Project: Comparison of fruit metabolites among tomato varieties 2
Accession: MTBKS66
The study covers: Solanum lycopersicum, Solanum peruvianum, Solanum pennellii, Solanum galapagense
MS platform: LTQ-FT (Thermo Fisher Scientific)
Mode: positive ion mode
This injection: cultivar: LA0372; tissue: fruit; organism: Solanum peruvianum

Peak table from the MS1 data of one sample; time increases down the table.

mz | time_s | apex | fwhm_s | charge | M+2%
1361.284 | 213 | 6.6e3 | 12 | - | -
267.948 | 213 | 4.0e3 | 9 | - | -
818.895 | 214 | 5.5e3 | 28 | - | -
309.001 | 216 | 5.3e3 | 12 | - | -
311.999 | 217 | 5.1e3 | 28 | - | -
810.381 | 219 | 4.8e4 | 9 | - | -
571.330 | 219 | 7.3e3 | 11 | - | -
267.951 | 221 | 5.1e4 | 16 | - | -
810.433 | 221 | 2.9e4 | 14 | - | -
1114.557 | 221 | 1.9e4 | 17 | 1 | -
1360.762 | 221 | 1.1e4 | 20 | - | -
609.242 | 221 | 1.1e4 | 52 | - | -
1219.566 | 222 | 7.9e3 | 14 | - | -
811.885 | 224 | 6.6e3 | 27 | - | -
236.184 | 225 | 3.0e4 | 19 | - | -
312.999 | 225 | 1.6e4 | 80 | - | -
541.282 | 225 | 1.0e4 | 6 | - | -
812.924 | 225 | 7.1e3 | 25 | - | -
579.271 | 225 | 6.7e3 | 22 | - | -
267.951 | 230 | 5.3e4 | 54 | - | -
269.948 | 230 | 1.6e4 | 16 | - | -
612.292 | 230 | 1.0e4 | 49 | - | -
309.000 | 230 | 7.6e3 | 8 | - | -
811.453 | 230 | 5.2e3 | 27 | - | -
1124.643 | 230 | 3.5e3 | 14 | - | -
553.264 | 232 | 3.6e4 | 27 | - | -
313.992 | 232 | 1.2e4 | 6 | - | -
415.450 | 232 | 1.0e4 | 39 | - | -
816.991 | 232 | 6.2e3 | 16 | - | -
821.910 | 241 | 9.0e3 | 38 | - | -
810.968 | 241 | 4.2e3 | 11 | - | -
611.265 | 241 | 3.6e3 | 9 | - | -
265.954 | 243 | 5.0e4 | 20 | - | -
307.991 | 244 | 4.6e3 | 11 | - | -
313.992 | 247 | 1.2e4 | 16 | - | -
1361.769 | 247 | 1.1e4 | 46 | - | -
1119.733 | 247 | 1.0e4 | 19 | - | -
377.042 | 247 | 7.3e3 | 41 | - | -
553.253 | 249 | 9.6e3 | 27 | - | -
1080.559 | 249 | 7.4e3 | 24 | - | -
236.184 | 250 | 3.4e4 | 30 | - | -
810.936 | 250 | 2.5e4 | 30 | - | -
821.410 | 250 | 9.0e3 | 17 | - | -
843.456 | 250 | 8.2e3 | 11 | - | -
810.848 | 250 | 5.6e3 | 22 | - | -
611.278 | 252 | 1.2e4 | 76 | - | -
1495.782 | 254 | 8.4e3 | 13 | - | -
818.395 | 254 | 4.8e3 | 14 | - | -
265.954 | 257 | 4.8e4 | 6 | - | -
553.269 | 260 | 2.8e4 | 11 | - | -
265.954 | 261 | 5.4e4 | 25 | - | -
1123.641 | 261 | 6.4e3 | 19 | - | -
821.918 | 263 | 5.5e3 | 16 | - | -
1114.558 | 265 | 1.3e4 | 59 | - | -
1140.617 | 265 | 4.7e3 | 8 | - | -
378.037 | 268 | 5.0e4 | 21 | - | -
818.899 | 269 | 5.7e3 | 24 | - | -
553.935 | 273 | 1.1e4 | 30 | - | -
610.315 | 274 | 3.9e3 | 13 | - | -
609.242 | 276 | 9.6e3 | 38 | - | -
579.271 | 276 | 9.0e3 | 24 | - | -
309.005 | 277 | 4.8e4 | 55 | - | -
810.435 | 277 | 3.5e4 | 35 | - | -
811.385 | 279 | 1.6e4 | 19 | - | -
267.951 | 282 | 4.6e4 | 8 | - | -
309.987 | 282 | 3.7e3 | 29 | - | -
1115.565 | 284 | 9.5e3 | 84 | - | -
377.042 | 284 | 9.5e3 | 14 | - | -
811.903 | 285 | 1.0e4 | 66 | - | -
810.467 | 285 | 5.6e3 | 38 | - | -
548.271 | 290 | 4.9e3 | 6 | - | -
830.396 | 292 | 1.0e4 | 82 | - | -
379.039 | 292 | 8.4e3 | 21 | - | -
810.936 | 293 | 3.2e4 | 26 | 2 | -
1217.563 | 293 | 2.7e4 | 80 | 1 | -
269.948 | 293 | 2.1e4 | 37 | - | -
313.992 | 293 | 1.6e4 | 21 | - | -
1115.062 | 293 | 1.5e4 | 48 | - | -
380.033 | 293 | 1.5e4 | 81 | - | -
415.449 | 293 | 1.5e4 | 23 | - | -
1101.661 | 293 | 1.4e4 | 8 | 1 | -
611.278 | 293 | 1.1e4 | 18 | - | -
810.345 | 293 | 1.1e4 | 19 | 2 | -
835.413 | 293 | 9.2e3 | 13 | - | -
579.272 | 293 | 8.7e3 | 11 | - | -
625.278 | 295 | 9.5e3 | 56 | - | -
1360.767 | 295 | 9.5e3 | 13 | 2 | -
267.948 | 295 | 5.5e3 | 42 | - | -
1139.658 | 296 | 1.5e4 | 18 | - | -
609.242 | 296 | 9.2e3 | 44 | - | -
570.316 | 298 | 5.8e3 | 15 | - | -
308.005 | 300 | 2.3e4 | 13 | - | -
308.007 | 300 | 7.5e3 | 10 | - | -
814.993 | 301 | 6.1e3 | 10 | - | -
307.991 | 301 | 6.1e3 | 29 | - | -
553.598 | 303 | 4.3e4 | 34 | - | -
540.949 | 303 | 2.6e4 | 7 | - | -
415.199 | 303 | 1.9e4 | 39 | - | -
1114.568 | 303 | 1.2e4 | 15 | - | -
553.934 | 303 | 1.1e4 | 15 | - | -
